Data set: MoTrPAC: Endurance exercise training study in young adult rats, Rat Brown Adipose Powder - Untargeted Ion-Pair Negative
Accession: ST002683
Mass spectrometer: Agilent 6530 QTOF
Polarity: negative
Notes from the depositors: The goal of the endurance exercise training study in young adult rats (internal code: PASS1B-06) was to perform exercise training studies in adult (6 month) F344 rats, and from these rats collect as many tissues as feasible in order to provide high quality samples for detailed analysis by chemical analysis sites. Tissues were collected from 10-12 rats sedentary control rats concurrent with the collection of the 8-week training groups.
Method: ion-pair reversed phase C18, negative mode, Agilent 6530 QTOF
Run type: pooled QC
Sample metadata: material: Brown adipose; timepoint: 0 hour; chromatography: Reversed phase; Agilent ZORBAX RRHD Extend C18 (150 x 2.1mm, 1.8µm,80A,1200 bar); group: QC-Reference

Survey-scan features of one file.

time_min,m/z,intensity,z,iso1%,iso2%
0.18,458.927,1.8e3,-,-,-
0.20,362.291,1.9e3,-,-,-
0.23,604.974,1.7e3,-,-,-
0.25,119.036,5.0e3,-,-,-
0.26,316.152,3.6e3,-,-,-
0.28,87.046,1.7e3,-,-,-
0.33,652.915,1.7e3,-,-,-
0.35,656.941,1.9e3,-,-,-
0.43,458.971,2.0e3,-,-,-
0.45,552.887,2.5e3,-,-,-
0.45,622.975,2.1e3,-,-,-
0.46,628.872,1.9e3,-,-,-
0.48,558.959,2.8e3,-,-,-
0.48,698.930,2.1e3,-,-,-
0.50,382.982,1.7e3,-,-,-
0.50,416.936,1.7e3,-,-,-
0.51,528.900,1.7e3,-,-,-
0.53,410.937,2.1e3,-,-,-
0.53,612.904,1.8e3,-,-,-
0.56,698.941,2.2e3,-,-,-
0.56,622.969,1.9e3,-,-,-
0.60,438.960,1.7e3,-,-,-
0.61,594.933,1.9e3,-,-,-
0.63,368.919,3.1e3,-,-,-
0.63,456.930,1.7e3,-,-,-
0.66,258.991,2.0e3,-,-,-
0.66,446.905,1.8e3,-,-,-
0.66,656.955,1.8e3,-,-,-
0.68,562.985,2.3e3,-,-,-
0.68,618.921,2.0e3,-,-,-
0.69,545.008,1.9e3,-,-,-
0.71,492.950,2.5e3,-,-,-
0.73,592.943,2.6e3,-,-,-
0.73,494.937,2.1e3,-,-,-
0.73,632.885,1.8e3,-,-,-
0.73,634.931,1.8e3,-,-,-
0.76,452.916,2.5e3,-,-,-
0.76,634.884,2.3e3,-,-,-
0.76,358.964,2.0e3,-,-,-
0.79,578.925,1.7e3,-,-,-
0.79,376.924,1.7e3,-,-,-
0.79,382.982,1.7e3,-,-,-
0.81,536.917,2.1e3,-,-,-
0.83,416.938,1.9e3,-,-,-
0.83,132.924,1.7e3,-,-,-
0.89,634.887,1.9e3,-,-,-
0.93,452.914,2.3e3,-,-,-
0.94,558.964,2.9e3,-,-,-
0.94,492.945,2.6e3,-,-,-
0.94,370.918,2.2e3,-,-,-
0.94,117.929,1.8e3,-,-,-
0.94,99.926,1.8e3,-,-,-
0.96,158.939,5.7e3,-,-,-
0.96,634.937,1.7e3,-,-,-
0.96,614.919,1.7e3,-,-,-
0.99,146.966,4.7e3,-,-,-
0.99,622.976,3.4e3,-,-,-
1.01,449.023,7.4e3,-,-,-
1.01,1072.980,4.8e3,-,-,-
1.01,1028.927,3.9e3,-,-,-
1.01,742.952,3.6e3,-,-,-
1.03,1134.979,7.4e3,-,-,-
1.03,552.979,6.5e3,-,-,-
1.03,890.980,6.4e3,-,-,-
1.03,661.052,6.3e3,-,-,-
1.03,478.974,6.1e3,-,-,-
1.03,968.936,5.6e3,-,-,-
1.03,1150.963,5.6e3,-,-,-
1.03,1068.963,4.9e3,-,-,-
1.03,1137.975,4.6e3,-,-,-
1.03,906.955,4.5e3,-,-,-
1.03,1145.975,4.0e3,-,-,-
1.03,1104.981,3.8e3,-,-,-
1.03,542.953,3.8e3,-,-,-
1.03,711.000,3.6e3,-,-,-
1.03,1153.967,3.5e3,-,-,-
1.03,1055.977,3.4e3,-,-,-
1.03,658.948,3.2e3,-,-,-
1.03,953.969,3.1e3,-,-,-
1.03,1051.974,2.8e3,-,-,-
1.03,609.984,2.5e3,-,-,-
1.04,651.997,6.8e3,-,-,-
1.04,740.951,4.5e3,-,-,-
1.04,822.953,4.4e3,-,-,-
1.04,629.001,3.5e3,-,-,-
1.04,722.931,2.3e3,-,-,-
1.06,238.989,7.0e3,-,-,-
1.06,1035.475,3.1e3,-,-,-
1.06,1063.079,2.8e3,-,-,-
1.06,1071.961,2.2e3,-,-,-
1.08,336.963,7.1e3,-,-,-
1.08,943.984,6.9e3,2,58,-
1.08,1018.001,6.7e3,-,-,-
1.08,817.077,6.4e3,-,-,-
1.08,1083.965,6.3e3,-,-,-
1.08,653.076,5.4e3,-,-,-
1.08,1026.489,5.4e3,-,-,-
1.08,735.075,5.1e3,-,-,-
1.08,997.051,4.1e3,-,-,-
1.08,833.050,3.9e3,-,-,-
1.08,899.079,3.8e3,-,-,-
1.08,981.078,3.7e3,-,-,-
1.08,969.008,3.7e3,-,-,-
1.08,489.073,3.5e3,-,-,-
1.08,848.951,3.2e3,-,-,-
1.08,683.944,3.0e3,-,-,-
1.09,1067.489,7.0e3,2,87,-
1.09,1175.957,5.5e3,-,-,-
1.09,985.489,5.1e3,2,109,-
1.09,555.102,4.8e3,-,-,-
1.09,1057.948,4.6e3,-,-,-
1.09,473.101,4.6e3,-,-,-
1.09,391.099,4.1e3,-,-,-
1.09,915.052,3.9e3,-,-,-
1.09,571.075,3.8e3,-,-,-
1.09,1079.050,3.2e3,-,-,-
1.09,930.956,3.0e3,-,-,-
1.11,994.480,3.0e3,-,-,-
1.11,946.931,2.5e3,-,-,-
1.11,1161.056,2.4e3,-,-,-
1.11,1177.036,2.3e3,-,-,-
1.13,224.022,6.5e3,-,-,-
1.13,599.084,3.2e3,-,-,-
1.14,602.027,6.0e3,-,-,-
1.14,766.032,5.2e3,-,-,-
1.14,1159.979,5.1e3,-,-,-
1.14,684.029,4.7e3,-,-,-
1.14,520.026,4.6e3,-,-,-
1.14,586.054,4.1e3,-,-,-
1.14,438.024,3.8e3,-,-,-
1.14,143.019,3.3e3,-,-,-
1.16,724.990,7.3e3,-,-,-
1.16,806.990,7.1e3,-,-,-
1.16,677.036,6.8e3,-,-,-
1.16,888.992,6.1e3,-,-,-
1.16,865.018,6.1e3,-,-,-
1.16,595.033,5.7e3,-,-,-
1.16,661.060,5.5e3,-,-,-
1.16,579.059,5.2e3,-,-,-
1.16,415.055,4.9e3,-,-,-
1.16,904.967,4.7e3,-,-,-
1.16,822.965,4.5e3,-,-,-
1.16,914.991,4.3e3,-,-,-
1.16,321.115,4.0e3,-,-,-
1.16,258.046,2.6e3,-,-,-
1.18,478.985,7.4e3,-,-,-
1.18,808.988,6.9e3,-,-,-
1.18,560.986,6.5e3,-,-,-
1.18,154.062,6.1e3,-,-,-
1.18,660.962,5.8e3,-,-,-
1.18,169.048,4.6e3,-,-,-
1.18,740.962,3.7e3,-,-,-
1.23,292.059,5.1e3,-,-,-
1.23,284.098,4.4e3,-,-,-
1.24,345.143,6.7e3,-,-,-
1.24,573.219,6.6e3,-,-,-
1.24,150.079,6.1e3,-,-,-
1.24,471.151,5.7e3,-,-,-
1.24,895.313,5.7e3,1,36,-
1.24,659.268,5.6e3,-,-,-
1.24,528.106,4.9e3,-,-,-
1.24,388.150,4.7e3,-,-,-
1.24,127.051,3.9e3,-,-,-
1.24,667.229,3.7e3,-,-,-
1.24,161.046,2.2e3,-,-,-
1.24,407.181,2.1e3,-,-,-
1.24,128.036,1.8e3,-,-,-
1.24,640.212,1.7e3,-,-,-
1.26,653.121,5.9e3,-,-,-
1.26,971.208,5.8e3,1,24,-
1.26,714.106,5.2e3,-,-,-
1.26,778.135,5.1e3,-,-,-
1.26,890.239,4.6e3,-,-,-
1.26,846.192,4.2e3,-,-,-
1.26,903.149,4.0e3,-,-,-
1.26,365.115,4.0e3,-,-,-
1.26,896.077,3.3e3,-,-,-
1.26,375.153,2.6e3,-,-,-
1.26,459.142,2.3e3,-,-,-
1.28,839.120,7.3e3,-,-,-
1.28,374.037,6.6e3,-,-,-
1.28,616.130,5.5e3,-,-,-
1.28,521.033,5.2e3,-,-,-
1.28,866.158,4.9e3,-,-,-
1.28,89.025,4.9e3,-,-,-
1.28,964.136,4.5e3,-,-,-
1.28,873.230,4.1e3,-,-,-
1.28,771.061,3.0e3,-,-,-
1.28,339.063,2.8e3,-,-,-
1.28,998.244,2.8e3,-,-,-
1.28,432.130,2.7e3,1,35,-
1.28,132.924,2.5e3,-,-,-
1.28,841.122,2.3e3,-,-,-
1.28,993.178,2.2e3,-,-,-
1.28,634.138,1.9e3,-,-,-
1.28,537.004,1.9e3,-,-,-
1.28,122.065,1.6e3,-,-,-
1.29,887.221,7.5e3,-,-,-
1.29,762.207,7.3e3,-,-,-
1.29,304.071,6.3e3,-,-,-
